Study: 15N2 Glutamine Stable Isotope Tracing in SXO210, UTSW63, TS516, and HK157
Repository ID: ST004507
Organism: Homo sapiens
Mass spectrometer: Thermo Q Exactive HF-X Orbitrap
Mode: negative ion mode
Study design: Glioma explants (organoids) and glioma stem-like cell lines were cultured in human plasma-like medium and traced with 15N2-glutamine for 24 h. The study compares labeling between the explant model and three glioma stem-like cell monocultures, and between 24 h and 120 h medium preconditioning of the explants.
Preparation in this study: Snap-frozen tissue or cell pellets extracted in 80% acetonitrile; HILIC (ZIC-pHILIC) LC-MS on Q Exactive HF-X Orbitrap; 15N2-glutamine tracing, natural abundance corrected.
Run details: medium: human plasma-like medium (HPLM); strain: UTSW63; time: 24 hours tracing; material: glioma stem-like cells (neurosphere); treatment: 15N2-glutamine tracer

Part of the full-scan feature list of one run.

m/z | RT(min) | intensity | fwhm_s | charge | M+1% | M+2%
143.021 | 2.46 | 4.0e4 | 13 | - | - | -
193.015 | 2.46 | 3.9e4 | 23 | - | - | -
98.949 | 2.48 | 5.1e5 | 8 | - | - | -
212.016 | 2.48 | 2.3e5 | 14 | - | - | -
100.946 | 2.48 | 1.5e5 | 9 | - | - | -
207.994 | 2.48 | 5.5e4 | 33 | - | - | -
212.040 | 2.48 | 3.9e4 | 24 | - | - | -
139.975 | 2.50 | 7.1e4 | 85 | - | - | -
73.041 | 2.50 | 6.8e4 | 84 | - | - | -
160.999 | 2.50 | 5.6e4 | 22 | - | - | -
188.939 | 2.50 | 5.0e4 | 61 | - | - | -
136.044 | 2.50 | 4.8e4 | 108 | - | - | -
135.974 | 2.52 | 7.3e4 | 42 | - | - | -
223.099 | 2.52 | 5.1e4 | 69 | - | - | -
92.025 | 2.52 | 5.0e4 | 19 | - | - | -
150.002 | 2.52 | 4.7e4 | 48 | - | - | -
94.005 | 2.52 | 4.1e4 | 31 | - | - | -
135.989 | 2.52 | 4.0e4 | 10 | - | - | -
214.022 | 2.52 | 4.0e4 | 45 | - | - | -
166.054 | 2.54 | 7.2e5 | 16 | - | - | -
141.923 | 2.54 | 8.9e4 | 106 | - | - | -
201.076 | 2.54 | 3.9e4 | 5 | - | - | -
160.015 | 2.56 | 1.9e5 | 15 | - | - | -
125.025 | 2.56 | 1.7e5 | 37 | - | - | -
78.967 | 2.56 | 5.9e4 | 70 | - | - | -
349.022 | 2.56 | 5.3e4 | 45 | - | - | -
163.076 | 2.56 | 5.2e4 | 20 | - | - | -
185.057 | 2.56 | 5.0e4 | 91 | - | - | -
222.015 | 2.56 | 4.7e4 | 47 | - | - | -
168.050 | 2.56 | 4.4e4 | 49 | - | - | -
236.105 | 2.56 | 4.2e4 | 20 | - | - | -
385.111 | 2.56 | 4.2e4 | 72 | - | - | -
158.126 | 2.56 | 4.0e4 | 34 | - | - | -
95.980 | 2.58 | 4.2e5 | 88 | - | - | -
367.052 | 2.58 | 1.3e5 | 162 | - | - | -
133.991 | 2.58 | 8.5e4 | 10 | - | - | -
139.015 | 2.58 | 7.2e4 | 84 | - | - | -
87.047 | 2.58 | 6.5e4 | 19 | - | - | -
138.943 | 2.58 | 5.3e4 | 16 | - | - | -
209.023 | 2.58 | 4.1e4 | 34 | - | - | -
384.832 | 2.60 | 4.1e4 | 65 | - | - | -
212.016 | 2.62 | 1.7e5 | 35 | - | - | -
122.967 | 2.62 | 4.0e4 | 8 | - | - | -
187.061 | 2.64 | 4.3e4 | 30 | - | - | -
117.055 | 2.64 | 4.1e4 | 44 | - | - | -
115.003 | 2.64 | 3.9e4 | 17 | - | - | -
218.030 | 2.64 | 3.8e4 | 10 | - | - | -
212.015 | 2.66 | 2.0e5 | 37 | - | - | -
94.979 | 2.66 | 9.1e4 | 15 | - | - | -
134.996 | 2.66 | 6.7e4 | 14 | - | - | -
126.031 | 2.66 | 5.1e4 | 58 | - | - | -
241.010 | 2.66 | 4.6e4 | 15 | - | - | -
146.024 | 2.66 | 4.5e4 | 38 | - | - | -
174.963 | 2.68 | 4.4e4 | 15 | - | - | -
270.880 | 2.68 | 3.9e4 | 15 | - | - | -
185.006 | 2.70 | 4.3e4 | 9 | - | - | -
243.016 | 2.70 | 3.9e4 | 23 | - | - | -
354.052 | 2.72 | 1.9e5 | 48 | - | - | -
94.925 | 2.72 | 7.6e4 | 64 | - | - | -
210.005 | 2.72 | 5.9e4 | 12 | - | - | -
158.970 | 2.72 | 5.1e4 | 83 | - | - | -
115.040 | 2.74 | 6.1e5 | 36 | - | - | -
194.937 | 2.74 | 8.2e4 | 80 | - | - | -
101.079 | 2.74 | 6.7e4 | 111 | - | - | -
212.038 | 2.74 | 6.0e4 | 78 | - | - | -
102.010 | 2.74 | 5.0e4 | 23 | - | - | -
224.930 | 2.74 | 3.9e4 | 34 | - | - | -
186.933 | 2.76 | 8.7e4 | 104 | - | - | -
225.007 | 2.76 | 5.5e4 | 44 | - | - | -
156.007 | 2.76 | 4.6e4 | 59 | - | - | -
152.939 | 2.77 | 1.1e5 | 75 | - | - | -
225.024 | 2.77 | 6.2e4 | 194 | - | - | -
109.040 | 2.77 | 4.6e4 | 57 | - | - | -
305.215 | 2.77 | 4.2e4 | 23 | - | - | -
205.022 | 2.77 | 3.9e4 | 70 | - | - | -
160.015 | 2.79 | 2.0e5 | 8 | - | - | -
173.963 | 2.79 | 1.1e5 | 92 | - | - | -
246.890 | 2.79 | 5.7e4 | 21 | - | - | -
99.020 | 2.79 | 5.5e4 | 65 | - | - | -
168.066 | 2.81 | 2.7e5 | 29 | - | - | -
101.923 | 2.81 | 1.1e5 | 10 | - | - | -
116.962 | 2.81 | 5.4e4 | 27 | - | - | -
258.870 | 2.81 | 4.5e4 | 29 | - | - | -
130.051 | 2.81 | 4.2e4 | 9 | - | - | -
103.921 | 2.83 | 3.2e5 | 9 | - | - | -
107.920 | 2.83 | 1.3e5 | 9 | - | - | -
101.981 | 2.83 | 9.5e4 | 49 | - | - | -
102.923 | 2.83 | 8.3e4 | 10 | - | - | -
214.145 | 2.83 | 5.5e4 | 22 | - | - | -
94.963 | 2.85 | 1.5e5 | 19 | - | - | -
212.027 | 2.85 | 1.4e5 | 22 | - | - | -
94.983 | 2.85 | 7.5e4 | 3 | - | - | -
150.056 | 2.85 | 6.1e4 | 23 | - | - | -
353.049 | 2.87 | 8.2e5 | 68 | - | - | -
105.920 | 2.87 | 7.5e5 | 10 | - | - | -
136.948 | 2.87 | 1.4e5 | 83 | - | - | -
162.940 | 2.87 | 1.1e5 | 78 | - | - | -
135.915 | 2.87 | 6.6e4 | 31 | - | - | -
146.966 | 2.89 | 8.2e5 | 51 | - | - | -
366.049 | 2.89 | 6.2e5 | 199 | - | - | -
85.999 | 2.89 | 1.3e5 | 75 | - | - | -
127.003 | 2.89 | 7.3e4 | 42 | - | - | -
74.962 | 2.89 | 5.3e4 | 56 | - | - | -
121.944 | 2.91 | 1.2e5 | 120 | - | - | -
171.139 | 2.91 | 1.0e5 | 106 | - | - | -
126.009 | 2.91 | 1.0e5 | 76 | - | - | -
138.944 | 2.91 | 5.8e4 | 42 | - | - | -
136.943 | 2.91 | 5.7e4 | 21 | - | - | -
349.022 | 2.91 | 5.4e4 | 82 | - | - | -
241.072 | 2.91 | 4.9e4 | 33 | - | - | -
136.991 | 2.93 | 9.6e4 | 85 | - | - | -
174.963 | 2.93 | 5.2e4 | 20 | - | - | -
184.983 | 2.93 | 5.0e4 | 69 | - | - | -
139.003 | 2.93 | 4.7e4 | 23 | - | - | -
298.156 | 2.93 | 4.6e4 | 68 | - | - | -
391.005 | 2.93 | 4.6e4 | 55 | - | - | -
273.036 | 2.93 | 4.2e4 | 7 | - | - | -
164.984 | 2.93 | 4.0e4 | 50 | - | - | -
224.826 | 2.95 | 9.7e4 | 24 | - | - | -
138.019 | 2.95 | 9.2e4 | 108 | - | - | -
155.038 | 2.95 | 4.3e4 | 57 | - | - | -
244.905 | 2.95 | 4.3e4 | 36 | - | - | -
116.043 | 2.95 | 3.9e4 | 7 | - | - | -
168.913 | 2.97 | 7.7e4 | 59 | - | - | -
101.042 | 2.97 | 6.6e4 | 61 | - | - | -
77.969 | 2.97 | 6.1e4 | 86 | - | - | -
145.050 | 2.97 | 5.1e4 | 26 | - | - | -
164.994 | 2.99 | 1.7e5 | 127 | - | - | -
232.979 | 2.99 | 6.3e4 | 68 | - | - | -
136.969 | 2.99 | 6.2e4 | 83 | - | - | -
150.947 | 2.99 | 5.8e4 | 24 | - | - | -
213.186 | 2.99 | 4.1e4 | 58 | - | - | -
193.015 | 2.99 | 4.0e4 | 14 | - | - | -
124.998 | 3.01 | 3.3e5 | 6 | - | - | -
160.969 | 3.01 | 5.1e4 | 59 | - | - | -
212.039 | 3.01 | 4.5e4 | 19 | - | - | -
214.022 | 3.01 | 4.0e4 | 7 | - | - | -
150.002 | 3.01 | 4.0e4 | 12 | - | - | -
199.134 | 3.01 | 3.8e4 | 20 | - | - | -
96.985 | 3.03 | 8.0e4 | 65 | - | - | -
192.087 | 3.03 | 4.6e4 | 34 | - | - | -
214.028 | 3.05 | 8.0e4 | 59 | - | - | -
152.986 | 3.05 | 7.6e4 | 17 | - | - | -
130.957 | 3.05 | 6.6e4 | 29 | - | - | -
240.904 | 3.05 | 5.1e4 | 50 | - | - | -
155.037 | 3.05 | 4.9e4 | 65 | - | - | -
198.014 | 3.05 | 4.5e4 | 15 | - | - | -
160.512 | 3.07 | 7.2e4 | 43 | - | - | -
112.004 | 3.07 | 4.1e4 | 102 | - | - | -
185.082 | 3.09 | 9.4e4 | 42 | - | - | -
74.025 | 3.09 | 4.6e4 | 34 | - | - | -
173.082 | 3.09 | 4.3e4 | 16 | - | - | -
108.902 | 3.11 | 6.4e4 | 30 | - | - | -
105.017 | 3.11 | 6.2e4 | 25 | - | - | -
165.007 | 3.11 | 4.8e4 | 7 | - | - | -
210.005 | 3.11 | 4.6e4 | 36 | - | - | -
200.912 | 3.12 | 1.6e5 | 149 | - | - | -
132.020 | 3.12 | 1.1e5 | 77 | - | - | -
168.949 | 3.12 | 8.6e4 | 58 | - | - | -
116.972 | 3.12 | 7.7e4 | 54 | - | - | -
73.018 | 3.12 | 6.7e4 | 59 | - | - | -
162.982 | 3.12 | 5.7e4 | 29 | - | - | -
174.963 | 3.12 | 5.3e4 | 34 | - | - | -
168.050 | 3.12 | 4.1e4 | 37 | - | - | -
152.994 | 3.14 | 6.9e4 | 36 | - | - | -
134.973 | 3.16 | 3.1e5 | 97 | - | - | -
167.009 | 3.16 | 9.4e4 | 70 | - | - | -
126.019 | 3.16 | 6.0e4 | 71 | - | - | -
144.002 | 3.16 | 5.3e4 | 30 | - | - | -
233.041 | 3.16 | 4.7e4 | 124 | - | - | -
269.043 | 3.16 | 4.3e4 | 21 | - | - | -
125.025 | 3.18 | 2.0e5 | 45 | - | - | -
160.015 | 3.18 | 1.8e5 | 14 | - | - | -
92.928 | 3.18 | 1.3e5 | 83 | - | - | -
185.014 | 3.18 | 6.9e4 | 16 | - | - | -
167.057 | 3.18 | 5.9e4 | 53 | - | - | -
292.891 | 3.18 | 5.3e4 | 51 | - | - | -
135.986 | 3.18 | 4.8e4 | 64 | - | - | -
109.988 | 3.18 | 4.3e4 | 20 | - | - | -
116.928 | 3.20 | 1.7e5 | 55 | - | - | -
293.175 | 3.20 | 1.6e5 | 60 | 1 | 25 | -
174.954 | 3.20 | 1.2e5 | 71 | - | - | -
158.989 | 3.20 | 8.2e4 | 63 | - | - | -
120.020 | 3.20 | 7.7e4 | 37 | - | - | -
141.020 | 3.20 | 6.4e4 | 14 | - | - | -
186.007 | 3.20 | 5.9e4 | 74 | - | - | -
150.002 | 3.20 | 4.6e4 | 15 | - | - | -
192.903 | 3.20 | 4.2e4 | 23 | - | - | -
89.043 | 3.20 | 4.0e4 | 14 | - | - | -
195.042 | 3.22 | 2.2e5 | 113 | - | - | -
167.020 | 3.22 | 1.6e5 | 70 | - | - | -
156.955 | 3.22 | 1.1e5 | 37 | - | - | -
224.034 | 3.22 | 1.0e5 | 139 | - | - | -
245.021 | 3.22 | 7.9e4 | 39 | - | - | -
207.945 | 3.22 | 7.7e4 | 62 | - | - | -
188.010 | 3.22 | 6.2e4 | 52 | - | - | -
136.970 | 3.22 | 5.6e4 | 35 | - | - | -
222.976 | 3.22 | 5.0e4 | 64 | - | - | -
160.935 | 3.22 | 4.6e4 | 45 | - | - | -
184.964 | 3.22 | 4.4e4 | 57 | - | - | -
